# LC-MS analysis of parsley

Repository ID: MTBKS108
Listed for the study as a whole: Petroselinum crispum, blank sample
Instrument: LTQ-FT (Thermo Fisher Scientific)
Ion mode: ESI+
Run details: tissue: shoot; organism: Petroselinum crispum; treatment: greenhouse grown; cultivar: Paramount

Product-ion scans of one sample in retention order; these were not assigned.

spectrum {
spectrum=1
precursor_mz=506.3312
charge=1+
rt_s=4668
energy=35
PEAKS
1. 170.931 14%
2. 235.148 15%
3. 297.013 13%
4. 301.016 13%
5. 302.103 43%
6. 327.184 29%
7. 341.180 10%
8. 371.192 10%
9. 418.423 11%
10. 429.353 16%
11. 446.352 10%
12. 471.122 68%
13. 488.422 100%
14. 489.093 43%
}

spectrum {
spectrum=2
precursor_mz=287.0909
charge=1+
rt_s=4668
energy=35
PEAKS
1. 201.055 3%
2. 202.251 8%
3. 202.957 100%
}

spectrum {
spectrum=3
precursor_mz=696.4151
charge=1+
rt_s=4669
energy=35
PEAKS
1. 208.240 23%
2. 331.726 22%
3. 337.195 60%
4. 355.109 100%
5. 369.160 19%
6. 422.267 23%
7. 516.939 18%
8. 549.352 24%
9. 604.313 25%
10. 636.088 49%
11. 637.375 29%
12. 660.605 20%
13. 677.944 35%
14. 678.669 36%
}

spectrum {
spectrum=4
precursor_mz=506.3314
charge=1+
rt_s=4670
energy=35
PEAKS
1. 253.252 7%
2. 297.038 13%
3. 301.064 11%
4. 302.156 39%
5. 326.919 19%
6. 349.265 23%
7. 446.210 10%
8. 447.913 15%
9. 453.373 11%
10. 468.388 7%
11. 471.157 45%
12. 472.199 7%
13. 488.478 100%
14. 489.413 10%
}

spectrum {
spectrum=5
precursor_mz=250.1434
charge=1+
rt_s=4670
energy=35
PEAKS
1. 135.884 14%
2. 150.170 22%
3. 164.154 19%
4. 174.075 33%
5. 180.215 30%
6. 191.837 16%
7. 204.016 71%
8. 209.123 13%
9. 214.161 10%
10. 221.105 12%
11. 222.185 19%
12. 229.279 25%
13. 232.146 100%
14. 233.265 14%
}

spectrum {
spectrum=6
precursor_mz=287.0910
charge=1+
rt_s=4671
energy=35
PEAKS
1. 201.090 3%
2. 202.129 5%
3. 203.031 100%
}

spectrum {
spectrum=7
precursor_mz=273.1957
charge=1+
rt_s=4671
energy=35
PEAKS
1. 144.058 100%
2. 145.060 82%
3. 160.929 63%
4. 162.061 58%
5. 256.154 21%
6. 257.211 47%
}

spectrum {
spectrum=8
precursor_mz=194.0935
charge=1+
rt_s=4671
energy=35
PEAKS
1. 115.935 14%
2. 129.930 7%
3. 130.962 9%
4. 131.995 5%
5. 132.993 44%
6. 133.996 17%
7. 143.995 16%
8. 147.059 34%
9. 160.964 24%
10. 161.982 33%
11. 163.087 100%
12. 164.991 67%
13. 177.166 6%
14. 178.973 100%
}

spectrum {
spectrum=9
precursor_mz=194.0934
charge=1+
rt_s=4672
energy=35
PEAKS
1. 115.971 11%
2. 129.867 8%
3. 131.011 8%
4. 132.114 5%
5. 133.007 43%
6. 133.995 18%
7. 144.055 14%
8. 147.000 34%
9. 161.078 30%
10. 162.008 28%
11. 163.003 98%
12. 164.951 67%
13. 177.020 6%
14. 179.087 100%
}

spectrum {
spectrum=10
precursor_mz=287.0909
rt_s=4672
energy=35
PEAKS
1. 202.128 5%
2. 203.011 100%
}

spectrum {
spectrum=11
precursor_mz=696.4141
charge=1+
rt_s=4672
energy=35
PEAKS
1. 263.301 39%
2. 355.071 100%
3. 392.293 11%
4. 423.520 11%
5. 516.180 22%
6. 517.241 28%
7. 534.307 19%
8. 550.038 12%
9. 625.663 13%
10. 629.400 16%
11. 652.270 10%
12. 661.011 15%
13. 678.003 17%
14. 678.726 50%
}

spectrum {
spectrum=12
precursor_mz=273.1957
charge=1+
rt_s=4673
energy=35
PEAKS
1. 144.024 100%
2. 145.054 79%
3. 161.020 61%
4. 162.105 56%
5. 256.158 23%
6. 257.147 49%
}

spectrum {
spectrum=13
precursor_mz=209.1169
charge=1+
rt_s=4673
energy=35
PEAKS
1. 122.038 3%
2. 150.022 5%
3. 162.980 4%
4. 167.051 3%
5. 168.085 51%
6. 169.056 100%
7. 177.139 3%
8. 178.051 18%
9. 179.013 7%
10. 181.086 13%
11. 182.053 52%
12. 194.001 13%
13. 195.027 87%
}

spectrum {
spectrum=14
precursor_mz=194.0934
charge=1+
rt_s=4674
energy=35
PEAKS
1. 116.014 10%
2. 129.955 7%
3. 131.043 9%
4. 132.885 47%
5. 134.043 15%
6. 143.887 14%
7. 146.981 33%
8. 151.034 4%
9. 160.931 28%
10. 161.986 30%
11. 163.014 98%
12. 164.953 65%
13. 177.034 7%
14. 178.912 100%
}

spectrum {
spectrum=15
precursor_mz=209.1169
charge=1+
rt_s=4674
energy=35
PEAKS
1. 150.012 4%
2. 168.008 35%
3. 168.998 78%
4. 178.000 11%
5. 179.036 7%
6. 181.155 12%
7. 182.077 31%
8. 194.146 13%
9. 195.070 100%
}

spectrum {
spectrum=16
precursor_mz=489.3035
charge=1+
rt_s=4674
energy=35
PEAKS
1. 147.031 14%
2. 215.190 18%
3. 221.126 12%
4. 233.201 10%
5. 251.164 15%
6. 271.265 3%
7. 289.114 17%
8. 307.207 16%
9. 325.219 100%
10. 471.219 39%
}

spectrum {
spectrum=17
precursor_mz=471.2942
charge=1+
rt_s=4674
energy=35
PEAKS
1. 215.182 7%
2. 217.166 22%
3. 235.236 14%
4. 307.313 7%
5. 309.318 100%
6. 325.244 11%
7. 343.229 13%
8. 361.318 7%
9. 379.376 6%
10. 399.434 7%
11. 417.397 34%
12. 435.360 21%
13. 452.840 13%
14. 453.447 22%
}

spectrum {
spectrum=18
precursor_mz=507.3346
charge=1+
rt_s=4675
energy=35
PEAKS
1. 263.110 11%
2. 327.913 18%
3. 376.131 11%
4. 445.472 11%
5. 447.375 19%
6. 448.269 27%
7. 449.215 26%
8. 461.227 36%
9. 466.137 17%
10. 471.464 20%
11. 472.389 18%
12. 489.309 100%
13. 490.210 24%
14. 497.685 16%
}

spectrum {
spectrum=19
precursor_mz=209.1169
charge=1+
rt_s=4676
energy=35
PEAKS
1. 168.012 33%
2. 169.010 65%
3. 178.148 11%
4. 179.081 4%
5. 181.111 12%
6. 182.127 22%
7. 194.016 16%
8. 195.052 100%
}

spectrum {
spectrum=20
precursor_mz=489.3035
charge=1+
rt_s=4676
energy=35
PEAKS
1. 146.986 13%
2. 215.134 15%
3. 221.148 10%
4. 233.112 12%
5. 235.146 5%
6. 251.250 11%
7. 269.271 4%
8. 281.058 5%
9. 289.247 20%
10. 307.174 14%
11. 325.273 100%
12. 431.174 5%
13. 470.846 8%
14. 471.451 31%
}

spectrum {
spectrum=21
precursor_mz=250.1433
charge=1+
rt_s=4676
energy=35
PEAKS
1. 123.085 24%
2. 132.942 10%
3. 135.087 13%
4. 165.170 12%
5. 174.937 34%
6. 195.019 22%
7. 205.084 21%
8. 209.150 22%
9. 218.926 10%
10. 223.040 16%
11. 224.042 12%
12. 230.110 13%
13. 233.161 100%
14. 236.121 11%
}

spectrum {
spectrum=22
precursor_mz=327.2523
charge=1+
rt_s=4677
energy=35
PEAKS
1. 175.001 4%
2. 213.094 6%
3. 217.238 18%
4. 227.183 4%
5. 235.237 33%
6. 250.996 18%
7. 253.211 4%
8. 291.284 4%
9. 309.254 100%
}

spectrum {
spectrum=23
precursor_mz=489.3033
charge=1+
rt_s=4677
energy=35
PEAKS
1. 147.014 12%
2. 215.267 19%
3. 221.111 7%
4. 233.177 16%
5. 251.163 17%
6. 269.304 4%
7. 289.312 11%
8. 307.299 14%
9. 325.185 100%
10. 471.386 38%
}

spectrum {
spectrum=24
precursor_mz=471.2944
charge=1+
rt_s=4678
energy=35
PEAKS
1. 217.231 20%
2. 233.191 5%
3. 235.262 14%
4. 277.274 5%
5. 283.240 4%
6. 307.332 6%
7. 309.221 100%
8. 325.323 10%
9. 343.362 12%
10. 361.363 6%
11. 399.193 5%
12. 417.324 26%
13. 435.255 24%
14. 453.279 41%
}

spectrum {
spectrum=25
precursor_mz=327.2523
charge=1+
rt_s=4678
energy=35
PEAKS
1. 129.009 4%
2. 143.039 3%
3. 175.024 3%
4. 213.114 5%
5. 217.165 16%
6. 227.137 4%
7. 235.155 35%
8. 237.223 4%
9. 249.146 8%
10. 250.992 17%
11. 253.099 5%
12. 281.188 3%
13. 291.232 4%
14. 309.298 100%
}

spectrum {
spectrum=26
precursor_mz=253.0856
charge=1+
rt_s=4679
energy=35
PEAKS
1. 129.064 14%
2. 151.019 100%
3. 152.024 3%
4. 179.179 4%
5. 185.047 3%
6. 197.118 5%
7. 206.880 6%
8. 225.126 13%
9. 226.234 4%
10. 235.134 8%
11. 238.041 10%
12. 253.083 66%
}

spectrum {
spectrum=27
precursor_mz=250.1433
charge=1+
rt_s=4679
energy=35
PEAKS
1. 121.008 15%
2. 122.984 34%
3. 134.861 31%
4. 153.124 17%
5. 159.076 17%
6. 191.133 22%
7. 192.957 19%
8. 195.202 29%
9. 205.033 57%
10. 209.193 23%
11. 215.149 18%
12. 222.885 20%
13. 233.002 100%
14. 239.266 22%
}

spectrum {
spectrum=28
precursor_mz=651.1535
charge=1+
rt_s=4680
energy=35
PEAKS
1. 271.085 100%
2. 433.069 5%
3. 475.211 3%
4. 519.139 62%
5. 565.128 5%
}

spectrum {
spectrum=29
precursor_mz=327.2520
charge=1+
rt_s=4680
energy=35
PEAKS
1. 174.936 4%
2. 213.168 5%
3. 217.147 21%
4. 227.069 5%
5. 235.147 35%
6. 237.156 3%
7. 249.251 6%
8. 251.018 18%
9. 253.068 4%
10. 291.337 4%
11. 309.194 100%
}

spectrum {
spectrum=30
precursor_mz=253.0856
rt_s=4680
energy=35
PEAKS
1. 129.042 12%
2. 150.941 100%
3. 197.032 8%
4. 208.052 3%
5. 225.148 8%
6. 235.020 10%
7. 238.177 13%
8. 245.220 5%
}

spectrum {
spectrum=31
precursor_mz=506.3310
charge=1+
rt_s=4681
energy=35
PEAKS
1. 145.047 16%
2. 146.926 13%
3. 264.266 14%
4. 291.326 15%
5. 299.134 15%
6. 325.158 17%
7. 405.370 14%
8. 407.206 18%
9. 421.677 19%
10. 433.334 23%
11. 447.333 47%
12. 449.346 15%
13. 489.144 100%
14. 493.334 14%
}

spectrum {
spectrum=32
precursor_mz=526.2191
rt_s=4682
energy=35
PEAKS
1. 195.097 62%
2. 239.088 18%
3. 354.429 30%
4. 362.366 24%
5. 365.418 29%
6. 368.106 20%
7. 411.106 32%
8. 452.966 23%
9. 459.674 43%
10. 466.406 35%
11. 468.197 19%
12. 489.332 19%
13. 508.309 100%
14. 517.104 24%
}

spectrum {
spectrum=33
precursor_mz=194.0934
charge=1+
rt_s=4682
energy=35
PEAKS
1. 131.058 10%
2. 132.049 11%
3. 133.019 16%
4. 133.987 44%
5. 134.994 17%
6. 145.047 14%
7. 148.057 32%
8. 162.009 29%
9. 163.053 48%
10. 164.035 96%
11. 165.026 18%
12. 165.997 64%
13. 179.175 15%
14. 180.018 100%
}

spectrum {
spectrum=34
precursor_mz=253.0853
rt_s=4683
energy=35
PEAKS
1. 104.971 3%
2. 129.042 7%
3. 150.938 100%
4. 167.061 3%
5. 207.212 6%
6. 225.181 13%
7. 235.160 11%
8. 238.053 18%
}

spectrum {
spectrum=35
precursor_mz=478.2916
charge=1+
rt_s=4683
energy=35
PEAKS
1. 337.253 100%
2. 460.299 3%
}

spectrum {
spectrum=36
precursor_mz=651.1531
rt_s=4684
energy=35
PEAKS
1. 271.092 100%
2. 433.089 6%
3. 475.151 3%
4. 519.087 54%
5. 565.127 4%
}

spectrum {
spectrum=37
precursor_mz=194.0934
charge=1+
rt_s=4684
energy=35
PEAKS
1. 117.004 10%
2. 131.003 9%
3. 132.974 14%
4. 133.991 41%
5. 135.093 16%
6. 145.080 16%
7. 147.978 31%
8. 161.982 32%
9. 163.084 42%
10. 164.055 88%
11. 164.977 13%
12. 165.999 64%
13. 178.950 11%
14. 179.991 100%
}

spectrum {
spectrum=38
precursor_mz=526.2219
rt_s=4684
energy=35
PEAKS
1. 221.099 12%
2. 315.332 10%
3. 319.167 12%
4. 325.284 12%
5. 365.325 12%
6. 375.276 11%
7. 436.153 20%
8. 444.940 11%
9. 453.034 11%
10. 469.471 12%
11. 490.595 11%
12. 507.333 30%
13. 508.429 100%
14. 510.154 26%
}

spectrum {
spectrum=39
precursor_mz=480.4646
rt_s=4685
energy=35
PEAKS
1. 337.229 34%
2. 339.398 100%
3. 462.190 10%
}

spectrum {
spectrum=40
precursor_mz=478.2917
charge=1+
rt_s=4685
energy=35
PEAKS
1. 337.305 100%
2. 460.321 4%
}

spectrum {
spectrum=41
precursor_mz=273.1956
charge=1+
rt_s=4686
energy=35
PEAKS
1. 143.976 100%
2. 160.943 66%
3. 256.238 30%
}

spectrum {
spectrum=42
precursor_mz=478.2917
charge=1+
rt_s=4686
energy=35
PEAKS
1. 337.421 20%
2. 338.329 100%
3. 461.307 7%
}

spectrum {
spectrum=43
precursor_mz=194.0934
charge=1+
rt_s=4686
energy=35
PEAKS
1. 117.027 11%
2. 132.966 17%
3. 133.965 41%
4. 135.010 16%
5. 144.981 16%
6. 147.182 10%
7. 147.980 26%
8. 162.022 31%
9. 163.017 41%
10. 164.023 98%
11. 165.038 17%
12. 165.931 58%
13. 179.010 10%
14. 179.992 100%
}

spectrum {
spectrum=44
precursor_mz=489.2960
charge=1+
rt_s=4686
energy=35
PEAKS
1. 147.029 8%
2. 215.238 17%
3. 221.126 4%
4. 233.220 12%
5. 251.273 11%
6. 307.259 22%
7. 325.263 100%
8. 471.293 33%
}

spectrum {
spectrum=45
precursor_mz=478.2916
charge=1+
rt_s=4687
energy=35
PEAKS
1. 337.497 18%
2. 338.337 100%
3. 461.273 6%
}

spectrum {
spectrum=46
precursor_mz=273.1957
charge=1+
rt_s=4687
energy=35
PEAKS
1. 143.995 100%
2. 160.992 73%
3. 256.245 34%
}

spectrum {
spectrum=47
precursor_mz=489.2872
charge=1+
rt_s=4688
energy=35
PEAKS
1. 147.003 11%
2. 215.265 10%
3. 221.163 5%
4. 233.200 16%
5. 235.097 3%
6. 251.096 10%
7. 289.348 11%
8. 307.154 17%
9. 325.166 100%
10. 471.251 29%
}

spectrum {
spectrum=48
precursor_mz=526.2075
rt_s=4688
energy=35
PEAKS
1. 352.904 34%
2. 355.370 28%
3. 367.139 21%
4. 380.352 21%
5. 393.451 26%
6. 422.226 22%
7. 424.293 31%
8. 430.415 26%
9. 466.217 31%
10. 467.401 35%
11. 497.518 20%
12. 507.549 24%
13. 508.328 100%
14. 509.276 26%
}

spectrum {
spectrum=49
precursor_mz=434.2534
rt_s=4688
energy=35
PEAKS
1. 187.030 6%
2. 271.066 38%
3. 272.059 100%
4. 330.229 6%
5. 346.381 4%
6. 357.233 5%
7. 357.936 5%
8. 385.037 6%
9. 390.134 4%
10. 398.334 15%
11. 414.463 5%
12. 416.234 31%
13. 417.039 8%
14. 418.045 4%
}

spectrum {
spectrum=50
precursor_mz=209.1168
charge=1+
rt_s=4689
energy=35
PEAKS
1. 168.053 42%
2. 177.115 8%
3. 181.021 12%
4. 194.031 100%
}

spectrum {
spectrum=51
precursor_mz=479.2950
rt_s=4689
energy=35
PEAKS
1. 337.461 18%
2. 338.397 100%
3. 461.129 6%
}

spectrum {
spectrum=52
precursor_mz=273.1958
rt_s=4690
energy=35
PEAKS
1. 143.997 100%
2. 160.950 66%
3. 256.099 36%
}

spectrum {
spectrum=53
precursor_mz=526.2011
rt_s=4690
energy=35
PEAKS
1. 213.212 25%
2. 293.126 47%
3. 333.215 23%
4. 353.407 23%
5. 356.365 24%
6. 398.141 45%
7. 451.292 24%
8. 467.500 23%
9. 468.371 33%
10. 480.405 33%
11. 490.841 48%
12. 507.518 97%
13. 508.412 100%
14. 517.427 50%
}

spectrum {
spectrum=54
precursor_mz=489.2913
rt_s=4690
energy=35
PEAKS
1. 147.000 8%
2. 215.156 13%
3. 221.148 7%
4. 233.187 15%
5. 235.173 5%
6. 251.229 12%
7. 269.060 4%
8. 289.184 8%
9. 307.305 21%
10. 325.305 100%
11. 471.327 24%
}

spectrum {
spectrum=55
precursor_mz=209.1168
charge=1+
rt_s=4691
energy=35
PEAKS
1. 167.992 40%
2. 177.008 7%
3. 181.084 11%
4. 194.049 100%
}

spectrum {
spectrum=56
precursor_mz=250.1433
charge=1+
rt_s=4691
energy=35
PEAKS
1. 150.169 14%
2. 194.169 19%
3. 204.117 51%
4. 206.044 18%
5. 208.072 58%
6. 209.122 21%
7. 219.138 29%
8. 220.967 55%
9. 229.240 100%
10. 232.055 89%
11. 233.213 15%
12. 234.955 61%
13. 238.169 23%
14. 245.801 16%
}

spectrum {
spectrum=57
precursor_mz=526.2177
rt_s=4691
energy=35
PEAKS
1. 218.197 39%
2. 234.211 36%
3. 284.224 100%
4. 306.383 48%
5. 317.289 38%
6. 354.196 46%
7. 392.340 52%
8. 412.311 75%
9. 433.442 54%
10. 438.337 50%
11. 452.380 53%
12. 477.502 39%
13. 483.368 38%
14. 508.236 91%
}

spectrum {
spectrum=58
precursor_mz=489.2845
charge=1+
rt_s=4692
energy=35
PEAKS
1. 147.096 11%
2. 215.216 12%
3. 221.147 7%
4. 233.248 11%
5. 235.197 4%
6. 251.202 11%
7. 281.027 3%
8. 289.248 9%
9. 307.305 14%
10. 325.326 100%
11. 443.091 4%
12. 453.431 7%
13. 471.321 30%
}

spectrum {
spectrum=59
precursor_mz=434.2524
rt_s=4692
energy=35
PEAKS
1. 154.896 5%
2. 238.891 5%
3. 270.997 38%
4. 272.148 100%
5. 298.221 5%
6. 346.313 10%
7. 376.241 8%
8. 388.257 5%
9. 391.290 8%
10. 398.236 9%
11. 402.107 7%
12. 416.110 34%
13. 417.042 7%
14. 419.038 4%
}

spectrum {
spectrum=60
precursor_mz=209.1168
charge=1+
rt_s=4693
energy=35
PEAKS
1. 168.016 34%
2. 177.066 7%
3. 181.097 11%
4. 194.052 100%
}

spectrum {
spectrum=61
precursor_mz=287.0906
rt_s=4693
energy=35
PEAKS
1. 202.958 100%
}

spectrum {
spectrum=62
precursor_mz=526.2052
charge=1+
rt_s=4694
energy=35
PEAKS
1. 237.777 19%
2. 274.129 19%
3. 355.178 24%
4. 361.163 31%
5. 369.139 27%
6. 373.261 39%
7. 410.412 26%
8. 448.816 42%
9. 452.174 22%
10. 489.454 29%
11. 490.949 21%
12. 507.317 66%
13. 508.504 100%
14. 517.196 42%
}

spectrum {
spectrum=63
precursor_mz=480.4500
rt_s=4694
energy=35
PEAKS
1. 337.258 27%
2. 338.268 19%
3. 339.368 100%
4. 462.230 7%
}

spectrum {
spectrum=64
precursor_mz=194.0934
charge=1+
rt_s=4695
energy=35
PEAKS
1. 116.050 10%
2. 129.894 8%
3. 130.947 10%
4. 132.072 4%
5. 133.024 43%
6. 133.989 18%
7. 143.966 14%
8. 146.946 33%
9. 160.979 31%
10. 162.016 31%
11. 163.009 100%
12. 164.968 69%
13. 177.139 8%
14. 178.990 99%
}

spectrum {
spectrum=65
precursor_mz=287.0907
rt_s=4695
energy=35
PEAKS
1. 202.172 5%
2. 202.999 100%
}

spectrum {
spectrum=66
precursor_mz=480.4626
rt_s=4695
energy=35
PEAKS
1. 337.310 25%
2. 338.331 21%
3. 339.391 100%
4. 462.231 6%
}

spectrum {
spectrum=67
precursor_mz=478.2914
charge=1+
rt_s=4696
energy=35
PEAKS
1. 337.303 24%
2. 338.343 24%
3. 339.302 100%
4. 462.254 6%
}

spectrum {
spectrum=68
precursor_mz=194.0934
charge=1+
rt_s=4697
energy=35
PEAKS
1. 115.975 12%
2. 129.947 8%
3. 130.989 7%
4. 132.139 6%
5. 133.023 40%
6. 133.965 18%
7. 143.933 15%
8. 146.988 33%
9. 160.972 29%
10. 161.978 33%
11. 163.042 96%
12. 164.958 72%
13. 177.107 7%
14. 178.964 100%
}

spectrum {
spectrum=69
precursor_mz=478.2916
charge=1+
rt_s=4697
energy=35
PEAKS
1. 337.285 28%
2. 338.390 25%
3. 339.316 100%
4. 462.229 8%
}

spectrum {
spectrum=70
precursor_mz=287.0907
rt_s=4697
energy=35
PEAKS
1. 200.980 3%
2. 202.119 5%
3. 203.003 100%
}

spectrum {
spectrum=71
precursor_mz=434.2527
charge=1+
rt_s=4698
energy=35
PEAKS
1. 208.762 4%
2. 254.136 6%
3. 270.961 21%
4. 272.079 100%
5. 277.754 10%
6. 304.956 5%
7. 347.052 7%
8. 354.123 5%
9. 388.250 9%
10. 399.170 5%
11. 402.162 11%
12. 415.292 5%
13. 416.201 38%
14. 417.380 5%
}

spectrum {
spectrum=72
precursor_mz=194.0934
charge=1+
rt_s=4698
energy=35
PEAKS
1. 115.995 12%
2. 129.986 7%
3. 130.926 9%
4. 132.029 6%
5. 133.008 40%
6. 134.082 18%
7. 143.996 16%
8. 146.949 37%
9. 160.983 27%
10. 161.989 30%
11. 162.996 97%
12. 164.974 69%
13. 177.024 7%
14. 178.978 100%
}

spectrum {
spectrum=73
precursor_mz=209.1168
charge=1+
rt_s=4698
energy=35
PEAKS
1. 168.003 11%
2. 168.989 30%
3. 178.074 8%
4. 182.121 10%
5. 194.203 14%
6. 195.078 100%
}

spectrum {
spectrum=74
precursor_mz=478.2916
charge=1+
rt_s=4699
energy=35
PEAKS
1. 337.425 33%
2. 338.495 25%
3. 339.273 100%
4. 462.241 7%
}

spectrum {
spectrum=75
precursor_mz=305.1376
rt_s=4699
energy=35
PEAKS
1. 199.116 11%
2. 203.073 21%
3. 227.145 13%
4. 237.152 17%
5. 241.174 5%
6. 255.162 8%
7. 259.036 4%
8. 269.093 21%
9. 273.136 100%
10. 287.213 6%
}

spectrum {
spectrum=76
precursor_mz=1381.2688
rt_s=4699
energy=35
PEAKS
1. 478.221 24%
2. 851.659 15%
3. 1103.574 55%
4. 1134.473 25%
5. 1186.785 32%
6. 1207.104 65%
7. 1351.020 100%
}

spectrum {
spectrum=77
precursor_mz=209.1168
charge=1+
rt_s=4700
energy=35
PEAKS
1. 168.091 38%
2. 169.005 63%
3. 177.028 3%
4. 178.060 12%
5. 179.067 4%
6. 181.025 13%
7. 182.046 26%
8. 194.122 18%
9. 195.148 100%
}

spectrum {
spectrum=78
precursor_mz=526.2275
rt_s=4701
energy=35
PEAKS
1. 280.165 28%
2. 352.192 18%
3. 353.243 21%
4. 393.179 18%
5. 396.486 24%
6. 408.787 21%
7. 438.229 17%
8. 452.322 26%
9. 466.381 61%
10. 467.329 17%
11. 496.932 20%
12. 508.132 100%
13. 509.009 22%
14. 517.370 18%
}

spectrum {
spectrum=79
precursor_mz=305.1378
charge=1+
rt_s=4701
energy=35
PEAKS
1. 199.182 13%
2. 203.105 22%
3. 227.147 9%
4. 237.186 17%
5. 241.086 4%
6. 255.166 8%
7. 259.113 4%
8. 269.158 22%
9. 273.103 100%
10. 287.032 7%
}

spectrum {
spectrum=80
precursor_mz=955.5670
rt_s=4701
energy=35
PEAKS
1. 337.387 81%
2. 381.411 9%
3. 404.959 14%
4. 463.377 6%
5. 478.011 100%
6. 478.698 7%
7. 561.205 5%
8. 613.450 7%
9. 653.611 9%
10. 775.751 10%
11. 792.465 3%
12. 793.138 16%
13. 919.517 5%
14. 937.259 12%
}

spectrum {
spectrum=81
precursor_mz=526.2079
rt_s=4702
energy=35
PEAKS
1. 295.288 30%
2. 349.281 30%
3. 372.978 30%
4. 407.414 35%
5. 408.404 30%
6. 413.427 34%
7. 422.180 27%
8. 444.344 61%
9. 466.104 52%
10. 490.936 30%
11. 495.835 32%
12. 508.418 100%
13. 509.331 58%
14. 516.330 26%
}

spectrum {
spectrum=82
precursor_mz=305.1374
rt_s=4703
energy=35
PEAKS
1. 199.141 10%
2. 203.029 20%
3. 227.105 11%
4. 237.038 18%
5. 241.159 4%
6. 255.091 8%
7. 259.136 3%
8. 269.047 22%
9. 273.106 100%
10. 287.023 8%
}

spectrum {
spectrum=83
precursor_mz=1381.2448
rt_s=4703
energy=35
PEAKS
1. 1267.588 80%
2. 1363.872 100%
}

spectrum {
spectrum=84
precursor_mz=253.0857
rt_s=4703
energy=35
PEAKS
1. 128.897 11%
2. 151.041 100%
3. 167.081 5%
4. 197.093 6%
5. 211.069 3%
6. 225.139 12%
7. 235.183 11%
8. 238.146 18%
9. 239.171 3%
}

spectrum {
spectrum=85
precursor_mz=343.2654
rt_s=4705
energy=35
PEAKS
1. 307.271 4%
2. 325.174 100%
}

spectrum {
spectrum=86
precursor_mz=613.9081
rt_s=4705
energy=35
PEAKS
1. 195.100 15%
2. 277.323 17%
3. 288.277 15%
4. 353.301 17%
5. 361.370 17%
6. 375.114 16%
7. 425.415 16%
8. 451.506 25%
9. 481.194 25%
10. 482.082 18%
11. 556.448 16%
12. 584.703 16%
13. 595.456 72%
14. 596.276 100%
}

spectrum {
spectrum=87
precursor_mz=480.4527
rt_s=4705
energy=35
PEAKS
1. 337.267 31%
2. 338.408 28%
3. 339.384 100%
4. 462.288 7%
}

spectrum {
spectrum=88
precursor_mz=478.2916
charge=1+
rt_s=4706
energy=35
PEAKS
1. 337.299 100%
2. 460.159 4%
}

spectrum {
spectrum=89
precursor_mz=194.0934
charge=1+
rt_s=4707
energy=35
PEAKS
1. 117.006 11%
2. 131.037 9%
3. 131.949 9%
4. 132.932 15%
5. 134.007 42%
6. 135.034 15%
7. 145.093 15%
8. 148.061 32%
9. 162.073 33%
10. 163.020 43%
11. 164.011 100%
12. 164.971 15%
13. 165.967 61%
14. 180.022 92%
}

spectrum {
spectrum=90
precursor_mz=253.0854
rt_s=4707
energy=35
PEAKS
1. 129.002 7%
2. 150.942 100%
3. 151.979 5%
4. 169.054 5%
5. 195.052 3%
6. 197.134 6%
7. 207.164 5%
8. 210.057 3%
9. 216.980 6%
10. 225.146 12%
11. 234.876 13%
12. 238.081 17%
}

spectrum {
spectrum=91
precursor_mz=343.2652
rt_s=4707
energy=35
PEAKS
1. 307.347 4%
2. 325.237 100%
}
